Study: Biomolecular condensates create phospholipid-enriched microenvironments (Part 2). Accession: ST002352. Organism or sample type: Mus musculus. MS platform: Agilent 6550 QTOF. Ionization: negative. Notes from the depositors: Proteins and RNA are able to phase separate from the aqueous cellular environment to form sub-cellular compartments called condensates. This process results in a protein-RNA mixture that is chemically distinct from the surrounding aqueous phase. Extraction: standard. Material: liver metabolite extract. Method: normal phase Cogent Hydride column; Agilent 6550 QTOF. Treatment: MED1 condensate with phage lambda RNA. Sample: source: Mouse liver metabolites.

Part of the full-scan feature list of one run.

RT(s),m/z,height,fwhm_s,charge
1481,68.996,1.8e4,117,-
1490,294.091,3.3e4,105,-
1492,289.278,2.5e4,15,-
1501,262.069,3.3e4,123,-
1507,167.019,1.7e4,7,-
1513,360.951,1.7e4,16,-
1514,152.007,2.2e4,174,-
1520,137.992,2.1e4,207,-
1534,156.003,1.4e4,11,-
1544,300.986,1.5e4,30,-
1549,270.994,1.6e4,27,-
1549,156.003,1.2e4,14,-
1554,145.037,1.2e4,31,-
1558,179.000,4.6e4,68,-
1558,285.979,8.8e3,15,-
1559,167.019,2.0e4,54,-
1561,299.992,8.2e3,10,-
1562,163.988,2.5e4,51,-
1562,193.017,1.8e4,34,-
1563,335.047,3.3e4,54,-
1563,178.004,2.2e4,50,-
1564,312.968,1.2e4,22,-
1565,164.985,4.6e4,69,-
1565,357.029,1.0e4,14,-
1565,225.004,9.8e3,16,-
1565,239.028,6.7e3,4,-
1566,210.988,1.2e4,21,-
1566,253.999,1.1e4,14,-
1566,209.992,1.1e4,18,-
1566,343.004,6.7e3,9,-
1567,161.020,7.2e3,10,-
1568,296.009,3.3e4,21,-
1568,254.994,1.1e4,16,-
1568,182.965,8.3e3,12,-
1568,165.985,8.2e3,12,-
1568,206.999,7.1e3,11,-
1568,299.004,5.9e3,7,-
1569,297.006,3.3e4,20,-
1569,341.010,2.0e4,19,-
1569,627.138,1.7e4,12,-
1569,649.120,8.7e3,8,-
1569,369.992,6.2e3,8,-
1569,294.016,6.0e3,7,-
1569,355.976,5.7e3,6,-
1570,208.992,3.3e4,34,-
1570,605.156,2.6e4,12,1
1570,391.005,6.6e3,8,-
1570,405.094,6.0e3,5,-
1571,252.999,3.4e4,28,-
1571,355.028,2.1e4,12,-
1571,339.019,1.5e4,14,-
1571,133.010,7.6e3,11,-
1571,323.002,7.5e3,8,-
1571,308.036,6.7e3,7,-
1571,180.001,6.4e3,6,-
1571,337.017,6.2e3,5,-
1571,215.066,4.3e3,4,-
1572,354.032,2.6e4,13,-
1572,207.995,2.2e4,29,-
1572,353.034,1.7e4,13,-
1572,251.006,1.2e4,16,-
1572,322.006,9.1e3,8,-
1572,277.998,8.7e3,8,-
1572,373.004,8.2e3,9,-
1572,298.006,7.8e3,10,-
1572,288.034,7.0e3,5,-
1572,366.013,6.8e3,6,-
1572,365.016,6.6e3,5,-
1572,338.022,5.8e3,8,-
1572,352.035,5.6e3,6,-
1573,307.042,5.2e4,7,-
1573,148.028,4.1e4,10,-
1573,304.052,2.8e4,7,-
1573,252.003,2.7e4,26,-
1573,223.008,2.5e4,31,-
1573,309.028,2.2e4,18,-
1573,351.022,2.2e4,6,-
1573,295.012,1.8e4,21,-
1573,162.044,1.4e4,13,-
1573,259.049,1.4e4,7,-
1573,238.037,1.4e4,9,-
1573,621.130,1.3e4,5,-
1573,643.112,1.3e4,4,-
1573,150.024,1.2e4,12,-
1573,129.021,1.0e4,10,-
1573,303.056,8.5e3,5,-
1573,215.042,8.2e3,5,-
1573,321.008,6.7e3,6,-
1573,336.022,6.3e3,7,-
1573,275.058,5.0e3,4,-
1574,131.014,4.3e4,11,-
1574,310.025,4.2e4,17,-
1574,311.021,3.8e4,17,1
1574,130.018,3.7e4,10,-
1574,267.015,3.6e4,20,1
1574,266.018,3.2e4,20,-
1574,194.031,2.8e4,11,-
1574,195.027,2.7e4,9,-
1574,233.045,2.5e4,13,-
1574,192.034,2.3e4,8,-
